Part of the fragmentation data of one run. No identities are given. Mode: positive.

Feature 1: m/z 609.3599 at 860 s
- strong: 609.3591
- weak: 607.2811 360.1605 140.0864 156.0759 85.1024 331.1359 346.9722 520.3953 117.0899 607.3302 143.1634 155.1675 555.4367 139.1153 293.1338 184.0690 239.0934

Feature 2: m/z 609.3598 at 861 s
- strong: 609.3574
- weak: 607.3018 606.6429 223.0979 237.1172 198.1252 403.1852 155.0680 222.9321 250.1206 459.3449 568.9653 275.0731 607.4070 123.0796 209.1565 327.3401 593.3429

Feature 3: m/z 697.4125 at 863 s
- strong: 184.0728 697.4138
- weak: 125.0008 104.1074 86.0963 675.6271 287.1327

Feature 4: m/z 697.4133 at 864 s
- strong: 184.0737 697.4120
- weak: 124.9990 227.0901 640.4916 82.9453 639.4930 695.3600 694.6199 104.1059 253.1061 271.1532 86.0964

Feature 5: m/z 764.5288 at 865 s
- strong: 184.0733
- weak: 625.5216 626.5223 124.9995 761.5939 86.0959 185.0808 760.5864 164.0068 623.5027

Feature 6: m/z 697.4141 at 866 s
- strong: 184.0731 697.4111
- weak: 125.0002 80.9485 86.0953 170.0533 155.0412 185.0755

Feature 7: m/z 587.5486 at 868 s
- strong: 587.5457
- weak: 124.0831 262.2674 267.1575 123.0451 585.2932 178.1373 283.1117 381.1737 152.9967 237.1078 419.0209 335.1209 355.0820 199.0871 147.1196 269.1108 311.1460

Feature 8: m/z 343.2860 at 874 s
- strong: 184.0719 264.2741
- medium: 124.9982 185.0791
- weak: 325.2339 209.0749 266.2692 299.0415 239.1065 299.0863 125.0214 256.2571 197.0821 341.2647 165.0562 198.9164 265.9901 236.2365

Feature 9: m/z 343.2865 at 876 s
- strong: 184.0731
- medium: 264.2727
- weak: 185.0809 124.9966 341.1505 152.0874 84.0884 93.0752 96.0793 185.0536 265.2535 97.1015 174.0232 216.8917 236.2278 243.1473 200.1996 269.8971

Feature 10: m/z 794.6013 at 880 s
- strong: 184.0735
- medium: 794.6034 146.9818
- weak: 725.5583 124.9994 185.0762 791.5712 86.0962 790.5702 726.5602 792.5689 666.4836 542.4916 731.4879 611.5034

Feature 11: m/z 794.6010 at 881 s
- strong: 184.0736
- medium: 794.5996
- weak: 146.9819 725.5574 86.0961 125.0004 790.5607 791.5681 542.4916 185.0761 792.5903 726.5666 666.4869 589.5246 792.5518 732.4976 543.4993

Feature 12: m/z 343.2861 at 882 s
- strong: 184.0737 264.2703
- medium: 124.9960
- weak: 297.8903 265.2800 86.0954 257.0915 95.0860 341.1612 80.9482 99.0444 185.0881 224.1610 166.1182 262.7244 123.0799 112.1134 300.8138

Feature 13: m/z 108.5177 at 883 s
- strong: 88.0062 106.0142 97.0106
- medium: 98.0111 78.9991 107.0152
- weak: 100.0079 83.9975 105.9249 76.9324

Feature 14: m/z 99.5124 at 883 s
- strong: 97.0097 88.0043
- medium: 98.0068
- weak: 89.0022 78.9990 83.9964 93.0022 79.9972

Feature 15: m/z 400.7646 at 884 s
- strong: 184.0733
- medium: 389.2570 380.2509 371.2466 389.7599
- weak: 390.2562 294.1601 390.7538 381.2500 86.0971 185.0782 293.1528 371.7500 125.0001 372.2454 380.7528 302.1584 295.1579

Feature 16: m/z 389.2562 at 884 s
- strong: 184.0731
- medium: 286.8844 125.0018 371.2474 264.2688 83.0854 371.7514 288.8846 290.8735 259.1244 380.2499 143.0096 268.8709 140.9879 252.8589 184.9892 265.1695
- weak: 233.0807

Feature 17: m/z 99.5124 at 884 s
- strong: 97.0097 88.0044
- medium: 98.0069 89.0024
- weak: 78.9989 83.9973 79.9966

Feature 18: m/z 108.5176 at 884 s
- strong: 98.0133 97.0098
- medium: 88.0050 106.0154
- weak: 78.9976 89.9060 80.9429 87.0039 94.0085 103.9504 80.9965 83.9959 78.0019 79.9389 89.0033 74.9962 94.9537 95.9522

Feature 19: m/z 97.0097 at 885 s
- strong: 97.0097 88.0039
- medium: 79.0041 91.9923
- weak: 95.0131 80.0004

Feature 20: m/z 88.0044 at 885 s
- strong: 88.0047
- medium: 76.9335
- weak: 83.9944 79.0011 84.9983 79.9980 84.9467

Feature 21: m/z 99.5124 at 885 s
- strong: 97.0097 88.0046
- medium: 98.0069
- weak: 78.9991 89.0025 83.9969 79.9966

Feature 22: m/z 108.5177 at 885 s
- strong: 98.0128 97.0097 106.0142
- medium: 87.0045 88.0033 96.0109 89.0072 82.9967 105.0387 95.0106
- weak: 94.0136 102.9487 89.9519 106.0383 78.9990 105.0144 97.9526 84.9809

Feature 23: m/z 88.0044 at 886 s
- strong: 88.0056
- medium: 84.0054 77.9963 79.0011 74.9954

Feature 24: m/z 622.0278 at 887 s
- strong: 622.0295
- weak: 540.0077 477.9839 558.0168 455.9748 227.9309 393.9651 212.9169 243.9437 125.9928 182.9674 288.9326 269.9383 274.9325 351.9575 250.9093 331.9523 245.9309

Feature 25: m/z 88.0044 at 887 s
- strong: 86.0066 88.0044
- medium: 77.0006 85.0059
- weak: 77.9962

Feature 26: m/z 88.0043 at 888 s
- strong: 77.9989 86.0063 82.9966
- medium: 78.9975 88.0034 79.9988

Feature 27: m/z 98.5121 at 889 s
- strong: 87.0045 96.0094
- medium: 97.0093 77.9987 88.0050
- weak: 78.9990 82.9967 88.0248 86.0072 85.0230 79.0183

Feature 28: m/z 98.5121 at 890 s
- strong: 87.0042 96.0094
- medium: 97.0096 77.9987
- weak: 88.0041 82.9966 95.0111 79.0177 78.9986 86.0059 76.0178

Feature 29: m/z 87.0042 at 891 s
- strong: 87.0050
- medium: 77.0019 77.9985 81.9997
- weak: 78.9986 82.9966 81.9432 77.9856

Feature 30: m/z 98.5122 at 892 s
- strong: 87.0043 96.0092
- medium: 77.9989
- weak: 97.0090 88.0044 82.9966 86.0065 95.0118

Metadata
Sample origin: Homo sapiens
Acquired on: maXis 4G
Preparation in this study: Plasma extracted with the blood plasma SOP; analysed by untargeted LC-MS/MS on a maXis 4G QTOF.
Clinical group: healthy
Material: blood plasma
Project: Nobel twin study blood plasma
MassIVE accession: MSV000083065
